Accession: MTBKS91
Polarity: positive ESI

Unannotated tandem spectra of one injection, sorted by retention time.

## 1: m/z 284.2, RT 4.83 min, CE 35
intense, 40-100%:
266.2
faint, 0-10%:
248.2

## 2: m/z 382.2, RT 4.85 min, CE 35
intense, 40-100%:
220.1

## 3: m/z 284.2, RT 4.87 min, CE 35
intense, 40-100%:
266.2
faint, 0-10%:
142.1

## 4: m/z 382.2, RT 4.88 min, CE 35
intense, 40-100%:
220.1
faint, 0-10%:
314.0

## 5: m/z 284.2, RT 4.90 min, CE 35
intense, 40-100%:
266.3
moderate, 10-40%:
142.1
faint, 0-10%:
124.2

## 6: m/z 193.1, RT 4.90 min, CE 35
intense, 40-100%:
176.1

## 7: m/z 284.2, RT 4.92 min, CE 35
intense, 40-100%:
266.2
moderate, 10-40%:
142.1

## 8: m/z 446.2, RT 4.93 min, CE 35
intense, 40-100%:
284.2
moderate, 10-40%:
266.3

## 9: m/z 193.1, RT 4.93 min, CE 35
intense, 40-100%:
176.1

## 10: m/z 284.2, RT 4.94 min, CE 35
intense, 40-100%:
266.2
faint, 0-10%:
142.1

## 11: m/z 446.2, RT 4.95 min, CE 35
intense, 40-100%:
284.3
moderate, 10-40%:
266.2

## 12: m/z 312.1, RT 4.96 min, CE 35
intense, 40-100%:
180.1

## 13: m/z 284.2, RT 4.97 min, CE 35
intense, 40-100%:
266.2
faint, 0-10%:
142.1

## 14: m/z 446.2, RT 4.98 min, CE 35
intense, 40-100%:
284.2
moderate, 10-40%:
266.3

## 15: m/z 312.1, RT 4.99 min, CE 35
intense, 40-100%:
180.1
faint, 0-10%:
133.0

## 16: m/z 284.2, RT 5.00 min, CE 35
intense, 40-100%:
266.2
faint, 0-10%:
142.2

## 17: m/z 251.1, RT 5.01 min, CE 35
intense, 40-100%:
234.1
moderate, 10-40%:
89.0
faint, 0-10%:
114.1,163.0,192.2

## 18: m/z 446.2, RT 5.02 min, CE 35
intense, 40-100%:
284.2
moderate, 10-40%:
266.2

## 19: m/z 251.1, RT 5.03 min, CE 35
intense, 40-100%:
234.1
moderate, 10-40%:
89.1
faint, 0-10%:
114.0,163.1,192.1

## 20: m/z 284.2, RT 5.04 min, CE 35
intense, 40-100%:
266.2
faint, 0-10%:
142.1

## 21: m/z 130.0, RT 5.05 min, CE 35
intense, 40-100%:
84.0

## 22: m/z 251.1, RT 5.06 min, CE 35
intense, 40-100%:
234.1
moderate, 10-40%:
89.1
faint, 0-10%:
114.1,163.1,192.1

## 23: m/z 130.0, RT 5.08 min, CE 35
intense, 40-100%:
84.0

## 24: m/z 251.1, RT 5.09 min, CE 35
intense, 40-100%:
234.1
moderate, 10-40%:
89.0
faint, 0-10%:
114.1,163.1,192.1

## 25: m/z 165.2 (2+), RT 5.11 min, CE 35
intense, 40-100%:
156.7

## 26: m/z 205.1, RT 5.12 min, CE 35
intense, 40-100%:
188.0

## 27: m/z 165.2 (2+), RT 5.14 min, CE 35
intense, 40-100%:
156.7

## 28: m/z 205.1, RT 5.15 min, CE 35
intense, 40-100%:
188.2

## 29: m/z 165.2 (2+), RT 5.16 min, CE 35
intense, 40-100%:
156.6
faint, 0-10%:
184.2

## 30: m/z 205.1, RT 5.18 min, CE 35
intense, 40-100%:
188.1

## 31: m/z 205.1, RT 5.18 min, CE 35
intense, 40-100%:
189.1
faint, 0-10%:
188.3

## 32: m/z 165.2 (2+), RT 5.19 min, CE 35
intense, 40-100%:
156.6

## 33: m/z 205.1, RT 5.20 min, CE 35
intense, 40-100%:
188.1

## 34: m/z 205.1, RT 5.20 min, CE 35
intense, 40-100%:
189.1

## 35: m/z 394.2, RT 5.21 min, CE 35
intense, 40-100%:
265.1
moderate, 10-40%:
248.1
faint, 0-10%:
162.1,319.1

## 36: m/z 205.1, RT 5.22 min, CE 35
intense, 40-100%:
188.1

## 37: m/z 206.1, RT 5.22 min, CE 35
intense, 40-100%:
189.1

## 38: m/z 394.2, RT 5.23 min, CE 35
intense, 40-100%:
265.1
moderate, 10-40%:
248.1
faint, 0-10%:
162.1,319.1

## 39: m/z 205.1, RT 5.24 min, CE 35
intense, 40-100%:
188.2

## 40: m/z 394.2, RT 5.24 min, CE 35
intense, 40-100%:
265.0
moderate, 10-40%:
248.1
faint, 0-10%:
162.0,319.1

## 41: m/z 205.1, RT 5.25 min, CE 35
intense, 40-100%:
189.0

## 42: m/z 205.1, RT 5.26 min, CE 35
intense, 40-100%:
188.2

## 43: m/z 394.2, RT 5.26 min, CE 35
intense, 40-100%:
265.1
moderate, 10-40%:
248.1
faint, 0-10%:
162.1,319.2

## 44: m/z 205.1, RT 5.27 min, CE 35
intense, 40-100%:
189.1

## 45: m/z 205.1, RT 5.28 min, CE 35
intense, 40-100%:
188.1

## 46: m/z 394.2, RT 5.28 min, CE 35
intense, 40-100%:
265.1
moderate, 10-40%:
248.1
faint, 0-10%:
162.1,319.2

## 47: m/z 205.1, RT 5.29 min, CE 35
intense, 40-100%:
189.1
faint, 0-10%:
188.2

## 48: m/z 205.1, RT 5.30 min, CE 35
intense, 40-100%:
188.0

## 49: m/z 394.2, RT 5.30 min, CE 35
intense, 40-100%:
265.1
moderate, 10-40%:
248.1
faint, 0-10%:
162.1,319.3

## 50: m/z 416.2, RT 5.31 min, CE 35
intense, 40-100%:
254.2

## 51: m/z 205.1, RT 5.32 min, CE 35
intense, 40-100%:
188.1

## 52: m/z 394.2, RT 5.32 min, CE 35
intense, 40-100%:
265.1
moderate, 10-40%:
248.1
faint, 0-10%:
162.1,319.2

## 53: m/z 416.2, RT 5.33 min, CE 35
intense, 40-100%:
254.2

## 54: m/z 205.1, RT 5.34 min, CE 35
intense, 40-100%:
188.1

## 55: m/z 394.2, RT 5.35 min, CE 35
intense, 40-100%:
265.1
moderate, 10-40%:
248.0
faint, 0-10%:
162.0,319.2

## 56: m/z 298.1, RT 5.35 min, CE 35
intense, 40-100%:
136.1
faint, 0-10%:
163.0

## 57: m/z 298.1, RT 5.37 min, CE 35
intense, 40-100%:
136.0
faint, 0-10%:
163.0

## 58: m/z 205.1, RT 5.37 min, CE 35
intense, 40-100%:
188.1

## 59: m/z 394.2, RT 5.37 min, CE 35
intense, 40-100%:
265.1
moderate, 10-40%:
248.0
faint, 0-10%:
162.0,319.3

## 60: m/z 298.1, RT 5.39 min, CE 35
intense, 40-100%:
136.1
faint, 0-10%:
162.9
